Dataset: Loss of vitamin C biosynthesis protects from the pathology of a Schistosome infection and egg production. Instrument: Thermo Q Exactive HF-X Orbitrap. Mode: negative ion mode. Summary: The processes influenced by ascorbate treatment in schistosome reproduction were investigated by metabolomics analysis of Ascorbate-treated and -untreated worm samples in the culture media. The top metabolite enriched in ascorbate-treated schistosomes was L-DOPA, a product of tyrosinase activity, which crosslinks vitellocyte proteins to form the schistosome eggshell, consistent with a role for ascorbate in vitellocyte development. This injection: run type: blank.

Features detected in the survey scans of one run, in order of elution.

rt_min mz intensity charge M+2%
7.57 281.249 2.0e5 - -
7.57 298.886 1.5e5 - -
7.57 254.939 1.4e5 - -
7.57 314.906 1.4e5 - -
7.57 268.801 1.3e5 - -
7.57 152.884 1.3e5 - -
7.57 185.082 1.1e5 - -
7.57 150.887 1.0e5 - -
7.57 144.066 7.6e4 - -
7.57 130.959 5.0e4 - -
7.58 342.055 1.1e6 - -
7.58 330.919 9.1e5 1 41
7.58 276.932 3.6e5 - -
7.58 280.002 3.3e5 - -
7.58 246.057 3.2e5 - -
7.58 116.007 3.0e5 - -
7.58 225.434 2.8e5 - -
7.58 196.065 2.4e5 - -
7.58 122.025 2.1e5 - -
7.58 329.923 2.1e5 - -
7.58 180.042 1.9e5 - -
7.58 284.775 1.8e5 - -
7.58 341.051 1.7e5 - -
7.58 300.749 1.4e5 - -
7.58 169.098 1.4e5 - -
7.58 282.778 1.0e5 - -
7.58 90.019 9.3e4 - -
7.60 98.967 1.2e6 - -
7.60 258.921 1.1e6 - -
7.60 134.865 8.9e5 - -
7.60 132.954 6.3e5 - -
7.60 134.866 5.7e5 - -
7.60 134.895 5.0e5 - -
7.60 136.863 5.0e5 - -
7.60 144.002 4.7e5 - -
7.60 198.954 3.9e5 - -
7.60 209.989 3.8e5 - -
7.60 176.826 2.6e5 - -
7.60 233.017 2.6e5 - -
7.60 136.892 2.1e5 - -
7.60 347.072 1.8e5 - -
7.60 248.973 1.8e5 - -
7.60 358.050 1.7e5 - -
7.60 286.772 1.6e5 - -
7.60 174.012 1.5e5 - -
7.60 211.986 1.5e5 - -
7.60 279.233 1.4e5 - -
7.60 137.967 1.4e5 - -
7.60 212.005 1.4e5 - -
7.60 127.897 1.2e5 - -
7.60 235.014 1.2e5 - -
7.60 121.039 9.6e4 - -
7.60 150.031 9.3e4 - -
7.60 74.962 7.8e4 - -
7.60 87.010 7.7e4 - -
7.60 112.004 6.8e4 - -
7.60 124.004 5.9e4 - -
7.62 121.005 6.5e5 - -
7.62 77.040 3.0e5 - -
7.62 257.925 2.5e5 - -
7.62 96.922 2.3e5 - -
7.62 129.039 2.2e5 - -
7.62 257.240 2.0e5 - -
7.62 163.284 1.2e5 - -
7.62 145.014 1.2e5 - -
7.62 248.054 1.1e5 - -
7.62 86.025 1.1e5 - -
7.62 311.912 1.0e5 - -
7.62 77.835 7.4e4 - -
7.64 165.016 9.9e5 1 -
7.64 110.899 5.9e5 - -
7.64 108.902 5.6e5 - -
7.64 162.839 4.8e5 - -
7.64 145.029 4.5e5 - -
7.64 160.842 4.4e5 - -
7.64 218.994 2.8e5 - -
7.64 260.979 2.3e5 - -
7.64 252.942 1.8e5 - -
7.64 164.072 1.8e5 - -
7.64 262.976 1.7e5 - -
7.64 222.978 1.7e5 - -
7.64 336.909 1.6e5 - -
7.64 112.040 1.5e5 - -
7.64 129.092 1.5e5 - -
7.64 276.953 1.5e5 - -
7.64 125.036 1.4e5 - -
7.64 318.938 1.3e5 - -
7.64 326.111 9.9e4 - -
7.64 77.823 7.9e4 - -
7.64 299.026 7.8e4 - -
7.64 77.880 7.4e4 - -
7.64 233.155 6.1e4 - -
7.66 165.014 9.5e5 1 -
7.66 245.114 6.8e5 - -
7.66 156.001 6.4e5 - -
7.66 197.808 6.1e5 - -
7.66 165.026 6.0e5 - -
7.66 181.039 5.6e5 - -
7.66 195.811 5.2e5 - -
7.66 199.805 2.8e5 - -
7.66 165.027 2.7e5 - -
7.66 183.036 2.5e5 - -
7.66 146.059 2.4e5 - -
7.66 116.035 2.3e5 - -
7.66 101.072 1.7e5 - -
7.66 278.950 1.5e5 - -
7.66 109.041 1.4e5 - -
7.66 320.935 1.3e5 - -
7.66 119.032 1.3e5 - -
7.66 138.860 1.3e5 - -
7.66 237.125 1.3e5 - -
7.66 300.492 1.1e5 - -
7.66 259.921 1.1e5 - -
7.66 302.746 1.0e5 - -
7.66 158.082 8.4e4 - -
7.68 93.035 6.4e5 - -
7.68 77.040 4.4e5 - -
7.68 312.908 3.5e5 - -
7.68 156.067 1.3e5 - -
7.68 353.028 1.2e5 - -
7.68 77.891 8.7e4 - -
7.68 118.993 8.2e4 - -
7.68 220.991 7.9e4 - -
7.68 148.044 7.2e4 - -
7.68 165.578 6.4e4 - -
7.70 121.054 5.1e5 - -
7.70 136.991 3.1e5 - -
7.70 165.031 2.8e5 - -
7.70 95.980 1.8e5 - -
7.70 269.249 1.5e5 - -
7.70 334.912 1.4e5 - -
7.70 121.034 1.2e5 - -
7.70 154.998 1.1e5 - -
7.70 177.040 1.0e5 - -
7.70 107.025 6.2e4 - -
7.72 341.109 1.7e5 - -
7.72 309.171 1.3e5 - -
7.72 137.036 1.1e5 - -
7.74 313.113 5.7e5 - -
7.74 156.999 3.7e5 - -
7.74 167.044 3.5e5 - -
7.74 155.038 1.6e5 - -
7.74 145.066 1.5e5 - -
7.74 121.039 1.2e5 - -
7.74 255.309 9.4e4 - -
7.74 183.018 8.4e4 - -
7.74 243.039 7.2e4 - -
7.74 94.995 6.1e4 - -
7.76 155.005 2.9e5 - -
7.76 157.006 1.6e5 - -
7.76 256.131 1.2e5 - -
7.76 212.928 1.1e5 - -
7.76 207.051 9.5e4 - -
7.76 283.255 9.2e4 - -
7.76 249.047 8.5e4 - -
7.76 94.030 7.7e4 - -
7.76 90.028 6.1e4 - -
7.77 76.970 4.2e5 - -
7.77 227.065 3.5e5 - -
7.77 156.005 2.7e5 - -
7.77 299.097 2.1e5 - -
7.77 173.082 2.1e5 - -
7.77 192.067 1.7e5 - -
7.77 88.042 1.5e5 - -
7.77 119.011 1.4e5 - -
7.77 154.966 1.4e5 - -
7.77 140.986 1.1e5 - -
7.77 236.992 9.7e4 - -
7.77 94.963 6.2e4 - -
7.77 89.043 5.2e4 - -
7.77 208.879 5.0e4 - -
7.79 87.045 5.2e5 - -
7.79 135.945 3.7e5 - -
7.79 132.049 1.3e5 - -
7.79 96.009 1.3e5 - -
7.79 165.040 1.3e5 - -
7.79 319.027 1.1e5 - -
7.79 126.019 9.9e4 - -
7.79 265.021 7.8e4 - -
7.79 293.176 7.6e4 - -
7.79 127.076 6.7e4 - -
7.79 300.492 6.7e4 - -
7.79 99.020 6.4e4 - -
7.79 155.071 6.1e4 - -
7.79 283.353 5.8e4 - -
7.79 138.988 5.7e4 - -
7.79 271.228 5.6e4 - -
7.81 189.005 2.3e5 - -
7.81 336.898 2.0e5 - -
7.81 147.946 9.2e4 - -
7.81 255.225 8.8e4 - -
7.81 239.060 8.7e4 - -
7.81 94.998 7.2e4 - -
7.81 151.061 6.4e4 - -
7.81 131.048 6.2e4 - -
7.83 209.934 5.3e5 1 42
7.83 230.013 5.2e5 1 -
7.83 114.020 2.6e5 - -
7.83 113.036 2.2e5 - -
7.83 213.049 2.1e5 - -
7.83 354.131 1.9e5 - -
7.83 268.902 1.1e5 - -
7.83 140.986 6.9e4 - -
7.83 279.233 5.8e4 - -
7.83 328.115 4.7e4 - -
7.85 288.909 4.1e5 - -
7.85 140.072 2.4e5 - -
7.85 233.924 1.6e5 - -
7.85 287.912 1.6e5 - -
7.85 159.066 1.3e5 - -
7.85 305.011 1.2e5 - -
7.85 234.921 1.2e5 - -
7.85 184.061 1.2e5 - -
7.85 268.946 9.2e4 - -
7.85 283.192 8.0e4 - -
7.85 306.077 7.8e4 - -
7.85 235.014 7.3e4 - -
7.85 240.970 7.2e4 - -
7.85 156.030 5.8e4 - -
7.85 329.124 5.3e4 - -
7.87 286.912 9.6e5 - -
7.87 147.030 4.8e5 - -
7.87 325.184 3.1e5 - -
7.87 231.099 2.2e5 - -
7.87 243.099 1.4e5 - -
7.87 265.148 1.1e5 - -
7.87 96.977 1.0e5 - -
7.87 134.036 9.4e4 - -
7.87 397.989 8.2e4 - -
7.87 234.976 7.5e4 - -
7.87 323.038 6.8e4 - -
7.87 215.056 6.6e4 - -
7.87 335.902 6.4e4 - -
7.87 258.071 6.4e4 - -
7.87 185.028 5.6e4 - -
7.87 312.172 4.9e4 - -
7.87 173.000 4.7e4 - -
7.89 102.056 1.2e6 1 -
7.89 137.987 4.1e5 - -
7.89 320.011 1.9e5 - -
7.89 130.023 7.7e4 - -
7.89 289.909 7.4e4 - -
7.89 228.049 6.4e4 - -
7.89 401.168 5.2e4 - -
7.89 352.105 4.9e4 - -
7.91 174.955 2.9e5 - -
7.91 292.892 1.8e5 - -
7.91 250.031 1.6e5 - -
7.91 119.059 1.6e5 - -
7.91 187.061 1.1e5 - -
7.91 184.002 9.3e4 - -
7.91 225.987 8.7e4 - -
7.91 364.889 8.5e4 - -
7.91 119.033 8.0e4 - -
7.91 204.005 7.8e4 - -
7.91 162.020 5.5e4 - -
7.91 154.051 5.3e4 - -
7.91 169.087 5.2e4 - -
7.91 350.049 4.8e4 - -
7.93 168.028 4.7e5 - -
7.93 272.883 2.0e5 - -
7.93 266.005 1.4e5 - -
7.93 310.902 1.3e5 - -
7.93 315.081 9.3e4 - -
7.93 305.997 8.3e4 - -
7.93 174.962 7.1e4 - -
7.93 227.165 7.0e4 - -
7.93 370.869 6.8e4 - -
7.93 241.961 5.8e4 - -
7.93 290.024 5.6e4 - -
7.95 192.023 3.0e5 - -
7.95 225.099 1.6e5 - -
7.95 72.009 1.2e5 - -
7.95 255.159 6.8e4 - -
7.95 223.994 6.1e4 - -
7.95 154.950 5.2e4 - -
7.97 278.001 4.3e5 - -
7.97 161.994 1.8e5 - -
7.97 111.009 1.8e5 - -
7.97 195.051 1.7e5 - -
7.97 234.034 7.0e4 - -
7.97 116.934 6.7e4 - -
7.97 208.020 6.3e4 - -
7.97 90.010 4.7e4 - -
7.97 151.040 4.6e4 - -
7.97 250.948 4.6e4 - -
7.99 126.017 3.8e5 - -
7.99 231.060 3.6e5 - -
7.99 186.038 3.2e5 - -
7.99 239.899 8.4e4 - -
7.99 214.049 8.2e4 - -
7.99 144.029 7.0e4 - -
8.01 132.982 1.1e5 - -
8.01 144.975 1.1e5 - -
8.01 211.986 8.8e4 - -
8.01 160.949 7.3e4 - -
8.01 154.998 6.9e4 - -
8.01 255.019 6.7e4 - -
8.01 133.992 6.0e4 - -
8.01 356.898 4.8e4 - -
8.02 170.046 2.5e5 - -
8.02 122.022 2.0e5 - -
8.02 148.015 8.0e4 - -
8.02 326.188 7.2e4 - -
8.02 80.012 6.5e4 - -
8.02 167.058 6.0e4 - -
8.02 154.014 5.4e4 - -
8.02 204.030 5.2e4 - -
8.02 164.035 5.1e4 - -
8.04 180.037 2.0e5 - -
8.04 155.037 1.0e5 - -
8.04 446.151 7.8e4 - -
8.04 357.979 7.5e4 - -
8.04 141.056 6.7e4 - -
8.04 181.001 6.3e4 - -
8.04 176.011 6.0e4 - -
8.04 158.046 5.4e4 - -
8.04 172.036 4.9e4 - -
8.04 123.020 4.6e4 - -
8.06 174.017 9.7e4 - -
8.06 119.032 9.4e4 - -
8.06 183.049 9.2e4 - -
8.06 369.059 5.8e4 - -
8.06 126.056 5.6e4 - -
8.06 248.057 5.2e4 - -
8.08 175.020 1.2e6 1 -
8.08 116.007 6.5e5 - -
8.08 353.064 2.2e5 - -
8.08 90.019 2.0e5 - -
8.08 254.006 1.9e5 - -
8.08 158.970 1.7e5 - -
8.08 136.863 1.7e5 - -
8.08 174.088 1.7e5 - -
8.08 131.082 1.5e5 - -
8.08 154.012 1.1e5 - -
8.08 331.983 1.0e5 - -
8.08 358.081 9.9e4 - -
8.08 280.002 9.9e4 - -
8.08 235.995 9.4e4 - -
8.08 239.024 7.4e4 - -
8.08 214.002 5.7e4 - -
8.08 86.001 5.3e4 - -
8.08 116.959 4.7e4 - -
8.10 180.042 3.4e5 - -
8.10 212.005 1.3e5 - -
8.10 243.995 9.1e4 - -
8.10 113.991 9.0e4 - -
8.10 112.012 5.8e4 - -
8.10 238.994 4.9e4 - -
8.12 191.056 7.6e4 - -
8.12 236.015 6.0e4 - -
8.12 202.072 5.6e4 - -
8.12 83.014 5.5e4 - -
8.12 172.062 4.9e4 - -
8.12 123.009 4.6e4 - -
8.14 483.133 2.2e5 - -
8.14 241.181 6.2e4 - -
8.14 344.958 5.9e4 - -
8.14 210.034 5.0e4 - -
8.16 168.989 1.3e6 - -
8.16 423.112 1.3e5 - -
8.16 474.146 7.6e4 - -
8.16 251.989 7.1e4 - -
8.16 233.155 6.1e4 - -
8.16 141.049 6.0e4 - -
8.16 124.004 5.0e4 - -
8.16 329.030 4.8e4 - -
8.18 237.092 1.7e5 - -
8.18 437.097 1.6e5 - -
8.18 404.105 1.5e5 - -
8.18 243.099 1.4e5 - -
8.18 499.107 1.0e5 - -
8.18 370.869 8.1e4 - -
8.18 283.175 5.5e4 - -
8.18 267.072 5.3e4 - -
8.18 363.091 5.0e4 - -
8.20 257.078 7.1e5 1 -
8.20 216.051 1.3e5 - -
8.20 99.045 7.6e4 - -
8.20 246.146 6.1e4 - -
8.20 150.002 5.0e4 - -
8.20 127.003 4.8e4 - -
8.22 170.997 5.0e5 - -
8.22 129.019 4.7e5 - -
8.22 191.020 2.4e5 - -
8.22 320.011 2.4e5 - -
8.22 187.061 8.3e4 - -
8.22 188.056 7.4e4 - -
8.22 189.077 5.8e4 - -
8.24 147.049 1.0e6 1 -
8.24 161.045 7.1e5 - -
8.24 168.028 6.3e5 - -
8.24 135.945 5.7e5 - -
8.24 217.083 5.1e5 - -
8.24 139.007 3.1e5 - -
8.24 488.162 2.9e5 - -
8.24 146.078 2.7e5 - -
8.24 306.077 1.9e5 - -
8.24 146.042 1.6e5 - -
8.24 157.051 1.6e5 - -
